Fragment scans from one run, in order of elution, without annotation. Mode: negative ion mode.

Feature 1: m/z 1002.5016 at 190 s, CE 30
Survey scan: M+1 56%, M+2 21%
[61.9887]=0.06
[466.3295]=0.01
[884.4633]=0.01
[884.5109]=0.01
[906.5151]=0.01
[924.5143]=0.04
[942.4940]=0.01
[942.5387]=0.02
[947.6873]=0.01
[1002.5076]=1.00

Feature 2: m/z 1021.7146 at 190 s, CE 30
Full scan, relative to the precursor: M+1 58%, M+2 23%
[466.3272]=0.38
[540.3624]=1.00

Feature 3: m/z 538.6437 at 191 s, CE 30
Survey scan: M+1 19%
[464.3093]=1.00

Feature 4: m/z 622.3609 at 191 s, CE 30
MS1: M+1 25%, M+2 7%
[59.0150]=0.08
[141.0159]=1.00
[446.2501]=0.04
[466.3306]=0.10
[548.3170]=0.52
[562.2673]=0.08
[562.2919]=0.24
[562.3289]=0.05

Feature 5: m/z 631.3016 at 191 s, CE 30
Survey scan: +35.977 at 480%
[569.2722]=0.05
[587.2869]=1.00

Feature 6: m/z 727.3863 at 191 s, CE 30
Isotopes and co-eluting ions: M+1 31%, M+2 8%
[138.0547]=0.09
[142.0319]=0.06
[168.0649]=0.55
[200.0523]=0.04
[202.0529]=0.51
[246.0459]=0.45
[466.3249]=1.00
[480.3162]=0.05

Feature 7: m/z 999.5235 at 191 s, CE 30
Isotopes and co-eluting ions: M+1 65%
[881.4651]=0.34
[921.4921]=0.65
[939.5076]=1.00

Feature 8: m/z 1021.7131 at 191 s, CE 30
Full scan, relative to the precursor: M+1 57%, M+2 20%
[466.3266]=0.39
[540.3632]=1.00
[1021.7201]=0.04

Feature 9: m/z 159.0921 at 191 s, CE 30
[41.0070]=0.14
[59.0156]=1.00
[61.9927]=0.18
[97.0310]=0.22

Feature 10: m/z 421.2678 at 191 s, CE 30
[78.9563]=0.05
[122.9872]=0.10
[377.2314]=0.40
[377.2494]=0.55
[421.2651]=1.00

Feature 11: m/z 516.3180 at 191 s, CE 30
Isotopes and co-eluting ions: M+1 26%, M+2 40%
[466.3279]=1.00

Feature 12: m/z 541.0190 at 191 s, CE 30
[466.3284]=0.21
[467.3313]=1.00

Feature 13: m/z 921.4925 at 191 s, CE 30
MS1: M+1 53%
[466.3298]=0.08
[467.3331]=0.63
[615.3273]=0.04
[885.4985]=0.03
[903.4821]=0.54
[921.5014]=1.00

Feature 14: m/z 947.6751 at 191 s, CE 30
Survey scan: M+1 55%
[466.3265]=1.00
[947.6797]=0.34

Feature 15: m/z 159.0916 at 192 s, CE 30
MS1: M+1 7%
[59.0155]=1.00
[123.9039]=0.07

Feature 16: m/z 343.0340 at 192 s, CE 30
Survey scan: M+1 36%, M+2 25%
[59.0141]=0.69
[157.0342]=0.16
[201.0240]=1.00

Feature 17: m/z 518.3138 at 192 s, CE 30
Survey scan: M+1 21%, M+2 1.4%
[466.3265]=1.00

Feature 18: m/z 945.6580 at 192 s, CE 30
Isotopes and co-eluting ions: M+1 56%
[464.3116]=0.54
[466.3301]=1.00
[945.6627]=0.09

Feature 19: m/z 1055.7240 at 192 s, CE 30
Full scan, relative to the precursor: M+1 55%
[464.3064]=0.01
[945.6762]=0.01
[1019.7433]=0.01
[1019.7645]=0.02
[1055.7386]=1.00

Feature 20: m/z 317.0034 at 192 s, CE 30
[125.0320]=0.12
[174.9915]=0.07
[217.0026]=1.00
[239.9926]=0.81
[240.2362]=0.16
[240.8053]=0.24
[240.8576]=0.08
[241.1789]=0.16
[242.8577]=0.16
[243.0764]=0.16
[243.9885]=0.08
[244.7322]=0.25
[244.9144]=0.25

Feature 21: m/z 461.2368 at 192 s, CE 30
[130.0856]=0.10
[148.0439]=0.22
[363.1573]=0.12
[417.1921]=0.19
[417.2189]=0.68
[431.2282]=0.38
[452.3109]=1.00

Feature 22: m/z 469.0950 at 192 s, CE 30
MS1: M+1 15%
[61.9911]=0.08
[75.0275]=0.05
[111.0077]=0.17
[112.9866]=0.16
[145.0131]=0.26
[145.0280]=0.05
[171.0112]=0.13
[173.0052]=0.08
[203.0343]=0.21
[217.0429]=0.29
[231.0329]=1.00
[245.0457]=0.12
[263.0588]=0.43
[275.1076]=0.10
[295.1390]=0.10
[309.1009]=0.07
[376.1450]=0.08
[408.2800]=0.71
[433.2316]=0.06
[451.0764]=0.13
[451.1002]=0.04
[469.0949]=0.09

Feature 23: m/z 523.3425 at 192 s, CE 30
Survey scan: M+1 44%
[41.9991]=0.09
[438.2876]=0.17
[438.2974]=0.07
[461.2877]=0.11
[466.3249]=1.00

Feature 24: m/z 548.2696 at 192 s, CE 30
[222.0016]=0.07
[466.3265]=1.00
[466.3669]=0.04
[548.2725]=0.15

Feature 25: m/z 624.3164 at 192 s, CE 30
[237.9804]=0.06
[466.3271]=0.09
[477.2587]=0.04
[550.3168]=0.06
[564.2962]=1.00

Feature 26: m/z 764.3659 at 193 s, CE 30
[201.0213]=0.13
[201.0326]=0.04
[283.0300]=0.25
[377.2426]=0.06
[519.2355]=0.18
[548.3177]=0.19
[630.3188]=0.08
[630.3418]=0.12
[690.3021]=0.17
[690.3268]=1.00
[690.3670]=0.08
[704.3073]=0.21

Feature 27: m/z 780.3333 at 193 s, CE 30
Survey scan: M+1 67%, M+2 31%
[148.0039]=0.04
[201.0229]=0.07
[216.9993]=0.24
[299.0050]=0.24
[535.2396]=0.47
[677.2481]=0.04
[706.3062]=1.00

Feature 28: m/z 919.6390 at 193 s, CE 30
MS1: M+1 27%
[438.2936]=1.00
[919.6522]=0.06

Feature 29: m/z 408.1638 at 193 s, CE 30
[61.9905]=0.05
[111.0496]=0.12
[112.0405]=0.38
[127.0413]=1.00
[137.0625]=0.28
[138.0561]=0.45
[139.0419]=0.21
[142.0294]=0.32
[158.0810]=0.22
[168.0668]=0.46
[195.1002]=0.08
[202.0567]=0.25

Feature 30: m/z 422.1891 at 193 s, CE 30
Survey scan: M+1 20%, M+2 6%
[74.0209]=0.11
[169.1007]=0.22
[212.1484]=0.25
[378.2518]=0.33
[392.1645]=0.38
[422.1935]=1.00

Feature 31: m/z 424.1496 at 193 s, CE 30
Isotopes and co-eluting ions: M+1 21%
[186.0616]=1.00
[200.0868]=0.62
[212.0686]=0.43
[227.2003]=0.44
[260.0711]=0.24
[362.1565]=0.84

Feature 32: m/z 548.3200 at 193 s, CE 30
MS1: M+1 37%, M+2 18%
[222.0007]=0.05
[466.3242]=1.00
[485.3074]=0.06
[518.2646]=0.08
[548.3182]=0.64

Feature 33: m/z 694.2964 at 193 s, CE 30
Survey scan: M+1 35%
[61.9885]=1.00
[587.2896]=0.86
[634.2435]=0.11
[694.2879]=0.17

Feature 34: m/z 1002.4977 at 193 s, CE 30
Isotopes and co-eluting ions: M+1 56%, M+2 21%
[61.9887]=0.05
[942.5102]=0.01
[942.5375]=0.01
[1002.5028]=1.00

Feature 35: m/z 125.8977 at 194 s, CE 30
[41.9994]=1.00

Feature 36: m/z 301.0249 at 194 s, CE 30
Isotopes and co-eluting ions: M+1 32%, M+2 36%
[59.0146]=0.36
[115.0261]=0.13
[157.0348]=0.28
[159.0132]=1.00
[159.0981]=0.32
[201.0195]=0.41
[240.9985]=0.15
[286.1298]=0.14

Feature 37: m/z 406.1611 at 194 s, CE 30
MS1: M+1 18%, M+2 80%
[143.1222]=0.13
[148.0450]=0.05
[168.0640]=0.06
[200.1315]=0.12
[376.1497]=1.00

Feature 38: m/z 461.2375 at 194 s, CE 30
[59.0169]=0.05
[298.9835]=0.11
[318.9933]=0.17
[373.2143]=0.10
[377.2496]=0.13
[417.2075]=0.47
[431.2225]=0.11
[438.2955]=1.00
[438.3184]=0.08

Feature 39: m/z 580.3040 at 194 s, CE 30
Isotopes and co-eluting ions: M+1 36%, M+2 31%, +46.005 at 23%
[520.2887]=1.00

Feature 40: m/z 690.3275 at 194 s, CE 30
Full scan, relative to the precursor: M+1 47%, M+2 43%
[72.9919]=0.05
[347.2546]=0.24
[365.2627]=0.16
[439.2955]=0.02
[520.2916]=0.15
[539.3260]=0.12
[548.3235]=0.19
[584.3710]=0.09
[584.4078]=0.12
[598.3932]=0.27
[608.2919]=0.02
[690.3243]=1.00

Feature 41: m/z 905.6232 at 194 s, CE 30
[438.2974]=0.63
[440.2990]=0.14
[466.3235]=1.00

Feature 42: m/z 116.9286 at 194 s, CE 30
[99.9248]=1.00

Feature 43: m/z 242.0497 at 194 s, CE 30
[61.9888]=1.00

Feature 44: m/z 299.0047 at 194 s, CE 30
[59.0139]=1.00
[61.9883]=0.10
[156.9786]=0.31
[173.0076]=0.22
[173.0177]=0.27
[216.9989]=0.52
[223.0253]=0.25

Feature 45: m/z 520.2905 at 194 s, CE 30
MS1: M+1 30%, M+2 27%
[222.0025]=0.17
[438.2936]=1.00
[520.2856]=0.56

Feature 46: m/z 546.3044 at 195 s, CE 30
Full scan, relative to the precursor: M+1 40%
[162.9676]=0.04
[222.0111]=0.08
[464.3111]=1.00
[546.3005]=0.68

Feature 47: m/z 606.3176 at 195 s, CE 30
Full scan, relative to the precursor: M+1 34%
[222.0082]=0.06
[546.3036]=1.00

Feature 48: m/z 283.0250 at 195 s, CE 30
[59.0134]=1.00
[157.0281]=0.07
[201.0223]=0.19
[248.9773]=0.07

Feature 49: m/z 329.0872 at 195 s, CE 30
[71.0336]=1.00
[143.0188]=0.95
[180.0280]=0.53
[187.0083]=0.54

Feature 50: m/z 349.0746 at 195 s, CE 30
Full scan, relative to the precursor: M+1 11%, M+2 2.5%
[99.0065]=0.08
[102.0309]=0.09
[113.9942]=0.16
[174.0156]=1.00
[248.9798]=0.31
[289.0555]=0.07
[349.0719]=0.39

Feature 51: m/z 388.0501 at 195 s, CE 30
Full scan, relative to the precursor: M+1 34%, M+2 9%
[57.9757]=0.07
[178.0302]=0.19
[190.0390]=0.32
[220.0477]=0.55
[222.0259]=1.00
[224.0247]=0.07
[250.0557]=0.37
[328.0427]=0.42

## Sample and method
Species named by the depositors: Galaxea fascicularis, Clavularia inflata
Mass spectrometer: ABI Sciex 6600 TripleTOF
Study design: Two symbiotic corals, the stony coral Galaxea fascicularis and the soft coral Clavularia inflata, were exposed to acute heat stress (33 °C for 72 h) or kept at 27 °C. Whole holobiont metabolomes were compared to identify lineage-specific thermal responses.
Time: 72 h
Treatment: control (27 °C)
Method: HILIC, negative mode
Material: whole coral holobiont
Sample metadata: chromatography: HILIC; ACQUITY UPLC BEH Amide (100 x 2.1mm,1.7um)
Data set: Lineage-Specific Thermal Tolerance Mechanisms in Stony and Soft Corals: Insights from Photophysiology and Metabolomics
